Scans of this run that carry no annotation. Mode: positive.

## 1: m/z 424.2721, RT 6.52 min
strong (>30%): 324.326 383.185 424.272
medium (5-30%): 109.101 145.091 172.126 189.134 214.167 217.157 217.195 229.113 232.075 235.098 236.207 263.241 285.173 322.307 350.335 355.209 357.133 363.270 373.219 375.244 383.216 384.177 384.246 385.196 403.172

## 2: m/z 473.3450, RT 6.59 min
strong (>30%): 471.304 473.351
medium (5-30%): 97.065 97.106 125.093 133.081 133.098 183.136 190.101 194.131 204.160 233.165 252.144 290.064 301.195 303.181 347.154 383.178 387.236 388.173 392.348 409.245 428.292 438.259 441.774 445.278 471.224 471.274

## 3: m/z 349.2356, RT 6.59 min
strong (>30%): 349.236
medium (5-30%): 100.080 109.099 121.106 139.047 141.087 187.117 188.071 191.176 193.212 212.206 225.163 226.108 240.136 245.061 273.189 274.173 285.156 285.244 289.159 299.116 304.249 311.122 320.302 322.364 324.193 347.230 347.262

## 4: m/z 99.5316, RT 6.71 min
strong (>30%): 99.050 99.514 99.530 100.027

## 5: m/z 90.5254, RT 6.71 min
strong (>30%): 79.015 88.022
medium (5-30%): 80.117

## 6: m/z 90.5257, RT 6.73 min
strong (>30%): 76.520 79.015 79.500 88.025
weak (<5%): 82.942

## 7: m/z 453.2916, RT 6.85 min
strong (>30%): 453.292
medium (5-30%): 89.058 112.992 123.118 130.012 145.108 147.081 176.092 201.132 209.112 210.055 225.115 293.178 316.181 337.321 345.063 367.188 369.191 388.346 409.267 411.277 416.273 433.274 437.314 443.743 448.666 450.413 451.284

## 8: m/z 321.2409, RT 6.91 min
strong (>30%): 321.241
medium (5-30%): 82.025 111.087 151.112 163.147 217.151 283.157 303.274 319.222
weak (<5%): 94.069 165.044 181.862 237.086 279.222 305.270 317.392 317.718

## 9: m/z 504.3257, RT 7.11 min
strong (>30%): 504.327
medium (5-30%): 501.336 501.388
weak (<5%): 135.089 139.115 177.044 232.126 271.993 276.161 283.197 307.271 313.186 326.059 339.154 362.251 368.238 409.265 419.217 461.294 465.338 471.178 479.940 485.138 487.293 501.275 502.246 502.367 502.817

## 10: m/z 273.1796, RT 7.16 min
strong (>30%): 104.080 212.203 252.912 273.182
medium (5-30%): 135.006 230.211 231.097 231.169 248.228 254.265 267.173

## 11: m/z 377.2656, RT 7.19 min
strong (>30%): 377.268
medium (5-30%): 81.074 113.133 115.094 133.091 167.106 169.119 177.089 177.113 188.079 195.128 205.008 217.081 219.082 306.203 311.255 312.201 312.226 312.271 317.225 319.210 328.197 333.308 336.232 336.257 339.205 375.260 375.313

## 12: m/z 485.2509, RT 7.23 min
strong (>30%): 485.253
medium (5-30%): 133.085 141.885 143.941 177.108 183.055 195.124 196.133 209.081 247.144 247.194 257.149 267.066 274.952 277.135 281.255 283.120 323.699 351.201 365.285 405.350 406.296 416.272 422.873 437.221 465.957 483.312 483.397

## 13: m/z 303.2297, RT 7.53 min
strong (>30%): 303.234
medium (5-30%): 84.091 108.075 155.092 196.931 206.207 233.067 262.919 263.041 274.885 284.236 284.276 301.143
weak (<5%): 196.802 299.780

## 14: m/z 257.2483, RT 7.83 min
strong (>30%): 257.251
medium (5-30%): 85.101 89.061 103.075
weak (<5%): 83.086 90.063 95.085 97.067 97.103 101.060 109.099 111.119 112.079 117.091 121.100 125.098 131.107 135.114 145.121 157.151 159.139 164.154 173.154 181.156 194.883 195.177 219.204 238.226

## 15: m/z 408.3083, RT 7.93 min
strong (>30%): 81.018 221.176 250.181 339.217 406.330
medium (5-30%): 94.027 107.084 136.073 139.912 177.113 178.121 179.123 206.124 220.166 222.181 248.161 251.184 266.174 294.162 340.269 340.300 348.333 357.242 360.318 361.327 362.304 401.440 405.369

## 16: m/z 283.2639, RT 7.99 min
strong (>30%): 85.101 95.086 97.103 113.133 168.145 247.241 265.254 266.259 283.266
medium (5-30%): 109.104 110.857 115.076 121.102 125.097 130.095 139.112 139.154 143.104 154.133 157.127 163.145 181.163 183.177 185.156 205.197 213.177 227.202 248.246

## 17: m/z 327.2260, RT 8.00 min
strong (>30%): 327.229
medium (5-30%): 111.079 128.137 137.130 197.185 199.177 222.831 223.083 233.232 255.244 265.261 266.266 267.258 282.268 284.294 285.143 285.282 285.303 289.156 303.292 311.309 323.033 325.212 325.266
weak (<5%): 199.768 248.234

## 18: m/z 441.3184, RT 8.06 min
strong (>30%): 441.319
medium (5-30%): 439.317
weak (<5%): 90.981 107.088 119.082 191.167 217.125 226.958 227.255 239.162 245.096 294.142 294.241 305.180 308.883 353.318 371.119 371.208 371.254 375.241 395.306 399.257 408.770 419.319 425.180 438.067 439.349 439.435

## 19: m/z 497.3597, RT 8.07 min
strong (>30%): 381.277 495.356 497.363
medium (5-30%): 139.106 149.093 155.099 177.121 285.181 331.334 337.276 361.316 378.765 379.266 382.281 395.292 396.300 409.217 413.311 421.302 422.275 423.286 424.283 437.318 439.314 440.319 463.365 494.299 495.842

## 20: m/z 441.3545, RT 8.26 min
strong (>30%): 441.352
medium (5-30%): 90.061 95.085 123.080 137.137 141.094 145.103 149.103 165.133 166.096 169.124 177.166 193.051 231.211 238.916 289.203 356.313 375.260 377.213 385.347 407.266 407.768 408.284 423.359 437.455 439.263 439.332
weak (<5%): 323.766

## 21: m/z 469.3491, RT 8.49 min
strong (>30%): 469.351
medium (5-30%): 90.067 107.092 137.099 179.137 184.891 197.977 216.917 265.951 316.849 340.203 353.202 376.329 377.314 385.187 422.373 431.010 441.280 461.281 466.315 466.809 467.329 467.377 467.810
weak (<5%): 179.113 453.378

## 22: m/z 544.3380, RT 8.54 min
strong (>30%): 510.347 510.845 541.349
medium (5-30%): 115.111 121.064 185.140 230.151 241.105 283.221 341.342 350.343 438.297 444.376 445.392 449.374 463.426 466.318 474.329 477.368 488.325 489.332 509.333 510.551 511.353 511.849 513.382 541.848 542.644

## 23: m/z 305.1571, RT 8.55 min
strong (>30%): 305.159
weak (<5%): 263.193 301.775 303.163

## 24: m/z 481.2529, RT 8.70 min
strong (>30%): 413.267
medium (5-30%): 301.142 414.271 415.266
weak (<5%): 189.018 479.343

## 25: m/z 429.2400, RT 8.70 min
strong (>30%): 429.240
medium (5-30%): 92.076 114.088 158.963 160.989 176.145 193.788 221.244 226.957 228.960 251.073 301.147 319.189 320.948 336.320 362.915 386.035 413.267 427.323 427.337 427.403
weak (<5%): 287.359 365.338 425.989 427.000

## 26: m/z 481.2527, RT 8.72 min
strong (>30%): 413.266
medium (5-30%): 301.141 414.272
weak (<5%): 88.114 149.132 178.095 191.121 218.924 307.197 413.335 415.274 431.284 444.304

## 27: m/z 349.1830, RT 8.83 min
strong (>30%): 349.185
weak (<5%): 97.113 121.097 128.956 224.101 302.239 304.274 307.258 322.326 347.162 347.236

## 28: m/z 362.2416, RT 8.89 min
strong (>30%): 362.242
medium (5-30%): 90.975 158.963 226.952 234.229 294.941 360.331
weak (<5%): 159.981 227.186 227.225 228.965 238.876 295.095 344.231 344.297 359.982

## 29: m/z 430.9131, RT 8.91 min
strong (>30%): 158.962 226.950
medium (5-30%): 90.980 148.121 163.109 197.021 217.932 257.219 294.935 311.291 313.222 336.309 360.334 361.309 362.926 384.363 391.273 393.307 428.288 428.330 429.199 429.259 429.276 429.303 429.319 429.384
weak (<5%): 250.881 411.358

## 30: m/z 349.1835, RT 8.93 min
strong (>30%): 349.185
medium (5-30%): 169.894 198.226 333.202 334.308 347.187
weak (<5%): 97.061 218.073 252.238 283.143 333.319 335.146 336.779

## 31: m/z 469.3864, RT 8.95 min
strong (>30%): 469.388
medium (5-30%): 129.984 135.119 158.155 178.118 200.954 226.951 250.257 328.121 402.253 466.317 466.798 467.327 467.372
weak (<5%): 258.823 265.968 336.922 361.354 371.161 376.321 401.284 401.320 403.204 413.262 427.295 439.334 467.233 467.822

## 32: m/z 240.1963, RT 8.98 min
strong (>30%): 240.196
medium (5-30%): 90.979 109.099 125.098 128.110 129.984 137.137 142.122 153.118 153.165 163.147 181.159 207.785
weak (<5%): 126.968

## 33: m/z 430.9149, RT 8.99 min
strong (>30%): 158.963 226.952 429.375
medium (5-30%): 85.098 90.974 92.982 105.069 147.119 161.100 163.152 175.112 177.125 195.220 197.132 201.160 202.172 229.160 242.207 252.931 303.264 343.301 355.311 365.106 375.966 393.352 411.352 412.371 429.307

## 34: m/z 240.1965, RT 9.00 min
strong (>30%): 240.197
medium (5-30%): 89.065 90.983 97.105 126.095 140.082 153.170 158.970 182.168 183.166 185.113 224.107

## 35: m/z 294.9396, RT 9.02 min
strong (>30%): 90.976 158.964 158.985 226.950
medium (5-30%): 108.991 128.146 159.967 160.966 200.959 227.216 227.954 228.917 231.205

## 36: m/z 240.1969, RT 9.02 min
strong (>30%): 240.197
medium (5-30%): 90.977 111.077 125.096 152.109 153.105 181.160 222.896 223.181
weak (<5%): 92.070

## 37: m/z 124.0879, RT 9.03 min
strong (>30%): 124.087
medium (5-30%): 82.021 92.937 105.954 121.000

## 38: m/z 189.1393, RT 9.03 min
strong (>30%): 189.138
medium (5-30%): 80.947 131.959 147.930 149.119 150.123 183.969

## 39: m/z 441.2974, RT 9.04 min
strong (>30%): 441.299
medium (5-30%): 439.342
weak (<5%): 108.085 149.125 150.128 158.965 197.079 226.943 243.288 271.235 305.152 315.152 327.235 334.974 341.180 372.167 374.944 382.383 399.269 402.281 403.288 422.897 425.380 438.371 438.742 439.230 439.267 439.499

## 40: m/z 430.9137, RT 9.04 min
strong (>30%): 90.977 158.965 226.952
medium (5-30%): 109.099 123.122 137.134 161.092 177.126 216.922 227.099 229.776 250.884 261.112 294.940 297.720 338.337 362.241 362.930 383.349 386.438 393.354 428.226 428.287 428.341 429.235 429.297 429.322 429.368

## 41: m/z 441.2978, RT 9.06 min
strong (>30%): 441.299
medium (5-30%): 218.924 436.108
weak (<5%): 90.977 95.085 150.140 179.145 187.144 191.027 215.097 217.107 235.902 241.287 252.871 262.925 271.970 315.152 341.287 371.165 374.925 401.165 420.123 421.355 422.373 425.379 439.172 439.341 439.502

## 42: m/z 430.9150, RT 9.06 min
strong (>30%): 90.977 158.965 226.953
medium (5-30%): 97.101 149.140 157.101 226.986 227.956 240.231 253.194 257.193 294.934 341.310 360.303 362.929 363.931 387.754 393.295 412.331 427.325 429.254 429.376

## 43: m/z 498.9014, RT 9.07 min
strong (>30%): 90.976 226.951 497.385
medium (5-30%): 80.948 158.966 226.988 227.952 228.948 235.178 239.045 294.214 295.259 331.276 341.180 355.282 356.295 362.926 365.273 387.197 397.298 421.249 430.910 455.324 465.351 484.674 496.326 496.386 496.804

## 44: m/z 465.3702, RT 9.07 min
strong (>30%): 465.373
medium (5-30%): 226.946 418.391 463.349
weak (<5%): 200.951 242.923 329.240 357.317 379.277 382.302 383.314 406.319 421.337 461.106 463.288

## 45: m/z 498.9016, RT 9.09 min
strong (>30%): 158.965 226.951
medium (5-30%): 154.067 215.255 227.958 265.964 294.936 303.326 333.377 355.280 362.928 363.927 365.280 389.287 397.196 397.283 397.293 397.303 430.333 430.925 431.299 441.299 465.316 469.373 489.813 496.333 496.822 497.375

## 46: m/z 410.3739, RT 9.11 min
strong (>30%): 376.320 410.376
medium (5-30%): 90.978 97.103 111.121 129.133 133.107 139.158 149.132 161.130 171.014 199.186 235.926 250.176 252.223 260.254 301.138 313.282 338.340 348.326 352.377 359.318 363.078 366.388 367.367 378.336 393.348 394.352

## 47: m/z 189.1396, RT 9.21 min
strong (>30%): 189.140
medium (5-30%): 129.984 134.093 135.883 147.931 156.087 165.958

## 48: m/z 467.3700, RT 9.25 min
strong (>30%): 467.370
medium (5-30%): 135.005 141.094 158.969 199.051 226.952 296.128 366.392 379.377 381.096 388.345 401.296 412.258 422.406 425.335 458.136 464.330 465.226 465.302 465.377 465.832
weak (<5%): 333.806 396.859 427.337 460.226 464.111

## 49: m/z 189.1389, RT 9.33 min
strong (>30%): 189.141
medium (5-30%): 106.905 135.105 147.937 149.118 149.921 149.938 172.106 175.129 177.932

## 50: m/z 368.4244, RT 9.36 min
strong (>30%): 368.428
medium (5-30%): 150.128 199.172 267.278 366.158 366.202 366.290
weak (<5%): 111.037 182.200 186.886 219.221 233.080 242.861 318.656 322.311 324.330 352.317 361.120

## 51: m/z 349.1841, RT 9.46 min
strong (>30%): 349.185
weak (<5%): 123.045 128.112 129.984 137.132 156.142 174.185 193.159 199.073 203.177 222.186 254.125 262.967 304.259 307.199 320.138 321.317 336.169 344.699 347.057 347.127

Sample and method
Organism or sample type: Homo sapiens
Mass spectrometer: maXis
Sample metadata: time: 4 months after first collection (Time2); material: hand skin swab; method: maXis Impact, ESI positive; extract: ethanol-water (1:1)
Title: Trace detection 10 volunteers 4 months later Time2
